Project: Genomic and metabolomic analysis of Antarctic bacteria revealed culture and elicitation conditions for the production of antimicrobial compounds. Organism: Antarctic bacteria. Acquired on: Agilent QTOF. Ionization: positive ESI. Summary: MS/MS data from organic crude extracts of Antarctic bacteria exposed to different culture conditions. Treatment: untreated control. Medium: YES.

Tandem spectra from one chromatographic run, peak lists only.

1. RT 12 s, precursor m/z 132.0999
strong (>30%): 132.101
medium (5-30%): 107.047
weak (<5%): 92.984 73.024 60.080 58.063

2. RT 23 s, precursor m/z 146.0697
strong (>30%): 144.027 134.054 132.044 120.983 120.029 118.019 108.014 106.044 105.034 91.034 77.016 65.961
medium (5-30%): 133.026 131.061 121.040 80.002 70.045

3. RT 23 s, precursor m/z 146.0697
strong (>30%): 118.015 104.028 79.023 63.999 54.018 52.000
medium (5-30%): 144.042 132.046 131.034 130.043 118.035 117.040 107.035 106.016 105.021 96.024 92.029 90.023 79.034 79.007 76.990 68.007 67.008 66.016 65.023 55.010 53.020 51.009

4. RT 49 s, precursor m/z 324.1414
strong (>30%): 309.104 266.969 252.099 252.064 195.057 193.921 162.960 162.081 133.058 110.045 89.035
medium (5-30%): 308.966 308.151 290.052 283.144 280.074 279.091 279.050 262.068 259.913 237.068 233.919 216.036 190.071 177.090 172.048 159.062 148.052

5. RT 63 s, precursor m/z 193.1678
strong (>30%): 168.057 154.043 140.033 123.076 115.036 108.052 82.049 80.037 56.037 55.041
medium (5-30%): 169.054 166.051 141.031 135.052 129.057 121.057 114.028 114.020 113.020 111.083 107.043 96.056 94.051 89.025 79.038 70.050 67.966 65.029

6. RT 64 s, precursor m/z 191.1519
strong (>30%): 150.100 149.093 82.052
medium (5-30%): 176.118 163.114 161.091 151.108 146.072 140.032 137.090 135.077 134.066 133.076 132.065 130.018 121.059 117.044 109.060 108.066 79.043 70.050 68.040 56.037 55.043 54.022 53.028
weak (<5%): 105.053 78.018

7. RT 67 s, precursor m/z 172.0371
strong (>30%): 146.046 144.032 128.033 116.037 86.077
medium (5-30%): 159.083 157.065 144.068 117.040

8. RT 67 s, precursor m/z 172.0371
strong (>30%): 128.034 116.035 89.026
medium (5-30%): 157.040 145.037 144.944 144.031 119.033 117.036 115.030 107.046 95.047 92.042 90.026 77.024 63.012
weak (<5%): 159.192 130.037 111.040 86.938 66.961

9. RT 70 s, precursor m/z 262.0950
strong (>30%): 219.078 218.065 217.060
medium (5-30%): 244.067 220.078 217.010 216.053 207.072 191.055 190.050 166.045 139.041 137.090
weak (<5%): 249.074 232.139 221.071 218.116 208.077 206.161 206.041 205.056 177.037 169.061 168.061 166.073 140.031 111.011 108.029

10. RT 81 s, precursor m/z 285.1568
strong (>30%): 180.057 156.053 131.040 130.040 129.044 100.053 57.050
medium (5-30%): 260.086 220.079 199.078 198.093 192.992 183.039 181.058 170.034 159.078 158.069 143.064 141.048 137.041 131.024 124.964 122.047 117.049 103.026 91.032 72.059 56.030

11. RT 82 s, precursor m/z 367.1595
strong (>30%): 331.170 290.108 277.111 64.953
medium (5-30%): 279.111 217.061

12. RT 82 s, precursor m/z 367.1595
strong (>30%): 350.164 309.134 245.031 228.058 223.067 136.077 88.082
medium (5-30%): 350.092 349.133 337.127 331.095 309.092 307.101 279.713 279.129 269.139 253.065 221.104 210.007 202.093 194.089 194.036 192.067 122.034 95.065

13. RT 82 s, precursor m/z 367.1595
strong (>30%): 336.966 288.039 281.010 270.047 265.079 191.075 176.999 164.074 159.021 71.057
medium (5-30%): 223.052 217.061 196.084 181.099 168.044 144.052 138.077 105.038 100.045

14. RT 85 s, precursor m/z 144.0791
strong (>30%): 117.044 116.045 115.041 91.044 90.035 89.027 77.028 65.030
medium (5-30%): 129.042 127.041 105.059 103.038 102.033 92.046 89.921 88.892 78.033 75.012 74.004 63.016 52.007 51.019
weak (<5%): 128.037 121.049 67.033 62.005

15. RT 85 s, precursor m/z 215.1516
strong (>30%): 146.066 144.072 132.996 130.071 130.053 79.045 77.026 54.023
medium (5-30%): 200.112 188.037 187.079 173.102 171.080 161.001 158.067 156.074 147.078 142.064 134.009 120.032 116.044 115.046 109.066 105.057 103.042 98.918 80.038 65.026

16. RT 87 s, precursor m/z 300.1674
strong (>30%): 130.015
medium (5-30%): 170.004 132.028 86.049
weak (<5%): 284.106 255.093 245.068 244.055 164.052 151.020 142.054 131.018 125.963

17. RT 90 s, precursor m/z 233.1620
strong (>30%): 188.108 120.046 105.039 86.065 69.041
medium (5-30%): 233.160 217.118 209.124 189.113 178.037 171.084 166.046 159.077 149.073 131.048 130.038 129.034 121.062 121.048 119.039 115.025 112.983 97.038 70.045 58.036
weak (<5%): 218.085 174.087 67.026

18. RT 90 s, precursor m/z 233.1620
strong (>30%): 119.035 105.038 103.022 91.024 80.021 79.023 77.008 69.040 69.005
medium (5-30%): 179.076 177.097 174.052 159.052 144.048 135.067 132.039 120.052 118.032 115.023 111.033 108.045 106.028 93.038 81.039 81.012 67.026 57.042 53.011

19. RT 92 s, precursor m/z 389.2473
strong (>30%): 374.088 359.218 303.107 273.155 257.146 219.069 215.096 191.057 170.088 162.039 138.104 65.023
medium (5-30%): 387.271 313.188 300.134 289.081 262.116 260.093 196.091 179.000 177.090 159.926 137.087 136.031 123.099 99.036 70.048

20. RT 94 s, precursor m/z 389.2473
strong (>30%): 375.015 357.104 356.137 349.156 191.070 129.048 121.049
medium (5-30%): 375.059 371.052 278.084

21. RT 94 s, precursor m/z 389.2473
strong (>30%): 374.210 374.181 374.076 343.121 335.123 333.113 331.148 329.134 326.131 325.040 299.071 293.114 285.072 279.091 277.035 271.993 270.052 267.089 251.065 248.087 247.087 238.075 235.145 213.017 185.049 127.022 109.052 104.991

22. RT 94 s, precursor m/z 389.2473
strong (>30%): 349.059 333.107 259.071 250.007 233.010 199.002 190.078 167.016 164.052 161.055 124.048 123.032 122.025 115.024 105.023 68.991
medium (5-30%): 374.148 373.074 303.096 278.117 241.080 182.024 172.003 166.037 149.050 146.038 137.046 100.027

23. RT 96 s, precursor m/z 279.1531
strong (>30%): 223.075 221.062 139.070 84.033
medium (5-30%): 264.016 263.112 261.046 250.158 248.063 239.063 222.081 220.028 219.035 218.100 212.080 211.082 211.037 209.053 207.028 204.091 167.037 167.003 163.069 149.053 110.994 105.021 96.018 83.997

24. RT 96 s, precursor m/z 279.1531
strong (>30%): 235.958 222.043 218.119 209.062 206.132 204.957 192.029 181.026 177.080 164.066 159.028 153.054 151.066 150.023 147.039 144.031 130.011 123.040 121.023 109.928 105.023 91.007 84.036 81.021 79.008 70.022 67.014 57.033

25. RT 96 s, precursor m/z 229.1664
strong (>30%): 212.049 211.068 210.986 197.850 188.044 175.059 171.034 171.002 160.019 159.040 159.000 151.019 147.065 123.043 122.033 110.992 110.943 106.997 80.006
medium (5-30%): 203.002 202.071 202.033 188.091 173.029 159.066 144.041 140.018 124.046

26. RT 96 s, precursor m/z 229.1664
strong (>30%): 123.041 122.035 107.001 105.021
medium (5-30%): 214.058 212.053 202.101 201.082 188.045 186.070 181.978 165.000 161.058 158.991 150.998 147.064 147.039 146.036 138.024 134.920 133.020 124.047 109.032 91.008 79.008 78.921 76.993 56.992

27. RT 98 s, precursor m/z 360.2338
strong (>30%): 342.173 294.149 144.013 126.003
medium (5-30%): 344.172 343.175 342.033 313.044 296.149 282.149 198.129 186.015 181.100 145.018 127.007 115.021 100.972 98.018 98.006 96.000 83.999
weak (<5%): 324.166 295.161 216.142 164.054 110.994 58.025 55.015

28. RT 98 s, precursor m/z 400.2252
strong (>30%): 384.169 382.172 332.916 264.056 173.061 169.025 125.007 118.995 88.028
medium (5-30%): 384.094 361.859 328.132 319.178 309.870 288.101 280.132 265.046 235.091 228.014 197.117 197.069 183.046 144.033 85.019 83.003

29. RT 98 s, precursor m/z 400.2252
strong (>30%): 203.052 145.033 144.028
medium (5-30%): 382.098 339.135 330.185 322.135 300.195 297.071 273.067 263.125 220.074 206.983 186.998 179.992 178.042 167.986 156.025 149.041 123.032 118.996 107.036 106.026 105.022 91.002 84.035 75.014 70.020

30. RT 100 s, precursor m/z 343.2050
strong (>30%): 325.008 317.040 303.108 301.099 288.168 215.050 191.013 159.032 155.010 153.085 151.028 136.045 126.078 120.027 113.009 101.898 85.038 84.033
medium (5-30%): 331.023 325.156 318.180 310.059 281.054 267.200 243.039 242.052 194.027 153.036
